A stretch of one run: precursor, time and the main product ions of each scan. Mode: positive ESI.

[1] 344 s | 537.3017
195.066:40 211.061:88 255.121:24 284.280:19 311.189:22 311.284:80 312.285:57 313.290:30 317.111:20 373.171:31 450.214:19 464.236:26 481.241:49 497.273:53 498.278:19 505.282:20 520.298:293 521.302:170 522.309:21 534.334:48 535.329:18 537.301:999

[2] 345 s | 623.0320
269.924:45 289.931:63 331.945:114 351.950:71 353.946:40 393.964:199 395.962:40 413.971:153 415.966:146 455.984:184 457.979:59 475.989:206 477.986:338 540.004:957 541.008:103 558.015:319 623.032:999

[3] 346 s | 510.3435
164.108:32 234.053:550 235.057:91 252.067:105 256.251:64 311.284:999 312.287:193 327.129:131

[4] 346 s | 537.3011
95.056:28 195.068:34 211.061:86 212.065:25 255.125:28 256.249:28 311.286:55 326.210:21 373.176:46 374.177:26 464.228:22 481.239:42 482.246:27 497.268:34 505.274:29 520.300:326 521.299:141 522.303:43 534.334:43 534.391:34 535.330:43 537.301:999

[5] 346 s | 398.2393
297.267:134 398.240:999

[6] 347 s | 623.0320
289.932:72 331.944:110 351.952:79 393.964:190 395.960:39 413.970:128 415.967:126 455.984:170 457.978:56 475.990:208 477.986:351 540.004:955 541.007:89 558.015:298 623.032:999

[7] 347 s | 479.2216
105.005:815 106.009:107 138.998:224 153.014:84 161.074:105 162.080:143 163.090:65 193.049:76 195.066:999 196.068:138 227.036:44 229.068:105 230.024:135 245.048:864 246.053:161 251.031:52 273.117:48 299.048:62 301.115:146 302.117:51 329.182:53 364.173:52

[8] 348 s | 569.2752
149.075:24 193.050:25 195.064:67 211.062:70 303.077:137 332.079:46 345.127:24 349.084:28 358.187:43 360.150:76 373.121:27 377.159:22 389.157:97 390.153:24 405.147:92 513.210:110 514.223:33 523.188:41 552.270:49 553.276:31 567.309:27 569.273:999

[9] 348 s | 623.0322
269.925:52 287.935:40 289.931:70 290.915:44 291.928:43 329.950:44 331.944:122 333.941:40 351.951:107 353.946:46 393.964:228 395.963:45 413.972:134 415.966:134 455.982:198 457.980:60 475.989:211 477.986:378 540.004:999 541.006:108 558.015:302 623.031:884

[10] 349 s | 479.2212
105.005:999 138.997:195 153.015:188 195.065:874 196.069:199 225.029:100 227.037:61 229.069:100 230.024:204 245.048:674 246.051:106 251.032:204 252.038:136 299.051:99 301.113:159 302.121:71 307.100:99 308.107:59 364.167:124 368.205:61 477.201:61 479.220:61

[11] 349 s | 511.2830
207.117:120 234.054:999 235.059:221 236.052:49 252.065:285 253.070:55 256.250:48 283.250:38 299.188:54 300.195:56 301.199:31 327.130:268 328.130:67 332.186:53 511.280:139

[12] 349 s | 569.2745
149.074:24 164.098:37 193.046:21 194.053:25 195.066:53 204.135:21 211.062:76 303.077:102 332.082:23 345.126:24 349.091:23 358.186:35 360.151:41 363.157:19 373.120:49 389.155:75 390.152:27 405.148:60 513.211:118 514.213:35 552.269:20 569.274:999

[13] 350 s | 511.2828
207.118:174 225.128:51 234.053:999 235.059:231 252.065:400 253.072:54 256.249:68 283.252:45 299.185:50 300.199:77 327.129:275 328.134:58 332.185:50 511.279:101

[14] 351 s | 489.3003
93.041:101 119.059:116 121.074:66 147.057:67 165.071:551 166.071:56 195.066:73 201.114:61 211.062:999 212.066:248 213.053:42 229.137:40 305.144:57 323.094:88 377.177:46 379.165:65 435.223:47 487.224:38 487.356:617

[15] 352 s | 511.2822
207.118:225 208.122:47 234.054:999 235.058:256 236.052:32 252.065:386 253.069:103 256.248:32 283.250:130 299.188:45 300.193:74 327.128:231 328.128:36 332.185:89 511.286:219

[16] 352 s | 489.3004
93.039:151 109.073:68 119.061:162 147.058:62 149.072:63 165.069:417 195.064:108 201.108:44 211.062:999 212.067:203 213.059:84 267.029:60 379.157:119 462.314:46 470.320:45 487.313:129 487.357:244

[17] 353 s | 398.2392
123.094:86 287.074:140 311.286:999 312.287:124 398.238:375

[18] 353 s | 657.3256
105.006:200 106.010:10 154.996:15 195.067:7 211.062:73 212.064:6 245.109:7 493.201:11 519.252:6 536.288:8 601.263:31 602.272:11 603.259:9 640.323:47 641.326:28 642.330:8 657.326:999

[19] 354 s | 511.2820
207.119:244 208.119:44 209.073:38 234.054:999 235.061:166 236.051:60 252.065:274 253.073:76 256.247:123 283.251:181 299.190:38 300.192:115 311.282:94 327.129:166 332.183:48 333.185:62 509.195:37 509.285:39 511.286:176

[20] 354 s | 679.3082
483.229:32 509.451:46 677.477:270 679.308:999

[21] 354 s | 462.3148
223.047:9 225.028:13 299.050:9 301.056:9 350.185:186 351.188:26 352.201:18 462.314:999

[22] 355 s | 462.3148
225.030:7 238.053:12 299.053:10 333.157:8 334.163:6 350.185:150 351.187:24 352.202:23 462.315:999

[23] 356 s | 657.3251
105.006:267 106.009:24 211.063:53 212.065:13 283.254:12 327.131:11 485.229:11 493.204:18 601.256:44 602.260:25 603.270:14 640.326:52 641.328:34 642.337:11 657.325:999

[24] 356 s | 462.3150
221.029:6 238.054:11 333.158:11 350.185:163 351.187:39 352.197:24 462.315:999

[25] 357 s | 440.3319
81.039:33 109.037:105 137.035:107 152.048:919 153.033:61 153.050:108 154.063:128 155.048:37 180.046:999 181.030:281 182.060:102 183.045:41 311.285:57 325.300:67 437.189:49

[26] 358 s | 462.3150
220.040:5 333.159:9 350.186:129 351.188:31 352.201:13 459.297:5 462.314:999

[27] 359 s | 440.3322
81.038:41 109.038:104 137.035:80 152.048:999 153.032:91 153.051:89 154.064:122 180.046:939 181.029:271 181.047:147 182.063:73 183.046:38 311.285:243 325.303:42 437.184:43

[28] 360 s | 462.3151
238.052:6 333.159:8 350.187:101 351.192:21 352.197:11 381.286:6 459.298:7 460.301:5 462.314:999

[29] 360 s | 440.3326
81.038:46 109.037:140 135.022:31 137.037:36 152.048:999 153.032:165 153.051:118 154.064:85 180.046:902 181.030:276 182.063:81 183.044:41 311.283:505 325.298:52 437.184:38 438.190:50

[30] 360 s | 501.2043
197.112:86 211.063:180 395.157:399 501.202:999

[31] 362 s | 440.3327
109.038:157 110.038:38 125.032:46 126.067:34 136.053:47 137.035:46 152.048:988 153.033:90 153.051:128 154.063:130 171.042:41 180.046:999 181.030:338 182.061:92 183.047:40 311.284:647 325.300:37 437.184:60 438.191:64

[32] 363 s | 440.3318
81.040:45 107.021:34 109.037:210 110.044:39 135.021:40 137.036:76 152.048:999 153.034:44 153.051:53 154.065:221 163.018:39 171.043:87 180.046:912 181.032:260 182.033:46 182.059:81 183.047:100 198.061:37 311.284:963 325.298:111 437.204:54 438.196:103

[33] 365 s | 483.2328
142.915:652 144.912:24 160.928:32 256.247:20 481.242:31 483.231:999

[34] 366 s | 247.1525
98.030:79 107.036:54 120.054:158 124.062:999 125.064:84 148.064:292 165.091:76

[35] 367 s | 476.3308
251.034:30 350.186:85 351.190:44 364.202:51 365.205:20 476.332:999

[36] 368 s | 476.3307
337.074:25 350.188:53 363.162:26 364.200:78 476.330:999

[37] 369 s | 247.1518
103.028:52 107.032:102 120.056:60 124.061:999 125.068:62 148.063:190 154.052:110 165.093:48

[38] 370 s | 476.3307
337.076:44 350.183:67 364.203:57 473.306:50 474.376:33 476.330:999

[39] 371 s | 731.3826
194.984:95 195.064:10 211.061:14 464.236:6 504.270:6 511.195:6 520.298:58 521.301:19 522.303:7 537.305:7 537.486:17 538.487:6 567.261:6 644.007:6 658.313:8 675.319:37 676.318:13 677.326:7 714.376:56 715.385:29 716.386:15 731.381:999

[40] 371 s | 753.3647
198.956:11 558.281:13 559.275:6 579.535:7 753.365:999

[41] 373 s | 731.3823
194.984:16 195.066:13 211.061:20 464.230:7 511.194:8 520.298:66 521.302:22 522.301:7 537.304:9 658.316:9 675.318:38 676.323:17 677.321:11 714.379:67 715.381:33 716.387:12 731.382:999

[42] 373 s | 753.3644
558.278:18 559.278:6 753.364:999

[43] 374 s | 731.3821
194.984:22 195.067:11 211.062:17 511.192:5 520.298:64 521.302:27 522.299:7 537.301:7 567.260:6 658.318:10 675.318:36 676.321:15 714.378:62 715.384:34 716.384:14 731.381:999

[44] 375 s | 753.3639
558.277:14 559.275:5 753.364:999

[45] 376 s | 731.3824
194.985:163 195.067:24 211.060:27 299.097:7 373.179:8 511.193:8 520.298:57 521.307:32 522.295:16 537.305:13 537.480:27 538.488:18 559.469:8 577.486:6 644.011:9 675.318:41 676.328:17 677.324:11 714.376:77 715.381:29 716.378:23 731.381:999

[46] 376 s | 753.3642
198.958:50 437.202:24 558.273:17 579.532:37 580.550:27 753.364:999

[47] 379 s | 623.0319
269.924:45 289.932:77 290.916:43 291.926:40 331.944:129 333.941:52 351.952:92 353.947:61 373.958:43 393.966:235 395.961:41 413.971:152 415.967:145 455.983:211 457.980:57 475.990:232 477.986:411 540.004:999 541.007:93 558.014:342 621.228:56 623.032:930

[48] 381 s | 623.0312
269.925:45 287.936:41 289.931:77 290.915:61 329.950:40 331.944:127 351.953:94 353.948:40 373.958:47 393.963:216 395.959:44 413.971:155 415.967:123 455.983:215 457.979:54 475.990:221 477.985:402 540.004:999 541.008:109 558.016:343 621.230:48 623.031:944

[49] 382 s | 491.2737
379.145:84 489.318:37 489.390:28 491.273:999

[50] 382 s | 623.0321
125.967:43 287.935:46 289.932:54 290.916:46 291.925:42 329.950:43 331.945:114 351.952:87 353.949:52 373.956:43 393.965:206 395.960:55 413.971:146 415.967:144 455.983:206 457.980:59 475.990:263 477.985:414 540.004:999 541.007:103 558.016:323 623.032:879

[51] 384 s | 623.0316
269.924:43 287.935:39 289.932:58 329.948:39 331.944:115 351.952:83 352.937:39 353.947:45 373.957:43 393.964:228 395.960:44 413.971:145 415.966:126 455.984:180 457.978:57 475.990:198 477.985:360 540.004:953 541.005:101 558.015:323 623.032:999

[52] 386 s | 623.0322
269.924:50 289.933:75 290.916:46 291.928:41 331.945:142 333.942:42 351.952:101 353.945:53 373.957:52 393.964:246 395.960:40 413.971:146 415.966:146 455.984:215 457.979:73 475.990:246 477.986:418 540.004:999 541.007:95 558.015:367 559.018:43 623.031:965

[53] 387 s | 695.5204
215.055:51 232.081:130 234.098:80 260.079:426 261.077:72 261.114:61 262.092:161 263.093:79 277.105:470 278.092:223 288.076:254 289.081:89 305.102:999 306.089:750 307.089:131 311.283:290 324.098:135 435.245:81 436.232:74 523.470:288 524.471:241 693.464:56

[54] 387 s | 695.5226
121.039:89 232.081:229 233.089:60 260.079:470 261.081:79 262.095:279 277.108:552 278.092:302 279.091:68 288.074:275 305.102:999 306.087:862 307.091:171 309.269:77 311.284:418 312.288:77 324.098:147 436.223:77 523.471:304 524.474:72 548.356:59 692.470:61

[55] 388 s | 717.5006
194.986:409 195.988:20 523.473:33 524.473:23 551.494:24 605.375:38 606.385:18 715.370:21 717.502:999

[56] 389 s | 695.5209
215.054:121 232.081:207 234.097:76 260.079:450 261.079:117 262.093:310 277.107:468 278.090:242 288.077:341 305.103:969 306.088:999 307.088:240 308.099:63 311.285:320 312.286:99 324.101:164 390.220:81 418.217:66 435.240:66 436.225:116 523.470:419 524.473:107

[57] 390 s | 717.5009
194.985:310 196.989:15 475.235:18 523.471:59 524.473:16 551.499:43 588.354:37 605.381:44 715.367:23 715.496:19 717.503:999

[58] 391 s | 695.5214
204.086:51 215.055:42 232.083:99 234.092:39 260.078:240 261.082:47 262.095:227 277.104:237 278.092:165 288.075:215 289.080:44 305.103:502 306.087:999 307.088:186 311.282:227 324.099:102 325.098:43 436.233:114 437.231:44 523.468:182 524.476:82 548.354:39

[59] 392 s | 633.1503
73.014:17 223.044:18 225.030:22 284.997:15 285.998:33 299.050:35 301.049:31 355.062:20 356.062:25 357.062:65 373.090:14 398.338:15 437.195:17 633.150:999

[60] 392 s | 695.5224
215.055:41 232.082:94 260.079:298 261.082:75 262.094:221 277.107:186 278.092:172 279.093:46 288.076:183 305.102:288 306.087:999 307.090:156 308.099:72 311.284:198 312.288:47 324.099:141 435.243:49 436.232:73 437.228:46 523.470:159 524.472:90 692.479:43

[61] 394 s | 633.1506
167.033:9 223.048:31 224.050:16 225.032:13 226.030:9 227.025:19 266.987:10 281.036:9 282.038:13 284.999:19 285.998:15 286.999:26 301.048:24 355.063:38 356.060:27 357.059:43 358.058:10 359.023:14 360.020:9 372.086:10 631.498:9 633.150:999

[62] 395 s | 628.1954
73.013:182 149.022:98 167.034:82 223.047:675 224.049:141 225.027:270 266.984:142 281.037:112 284.999:390 285.998:101 286.995:91 299.051:527 300.052:195 301.047:100 355.062:999 356.063:382 357.061:160 359.020:291 360.017:87 371.091:134 429.087:134 625.036:86

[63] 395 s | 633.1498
73.014:12 167.035:15 223.049:40 224.048:23 225.029:32 266.984:12 282.041:11 284.999:27 286.996:29 299.052:23 300.051:15 301.049:20 343.006:11 355.063:38 356.063:36 357.061:76 358.064:19 359.018:12 360.022:12 361.022:22 373.096:15 633.150:999

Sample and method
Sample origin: Micrococcus sp.
MS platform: impact HD
Material: culture extract of skin isolate
Setting: human skin isolate
Extract: SPE HLB, 100% MeOH elution
Medium: TSB
Data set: Human Skin Microbiome Isolates
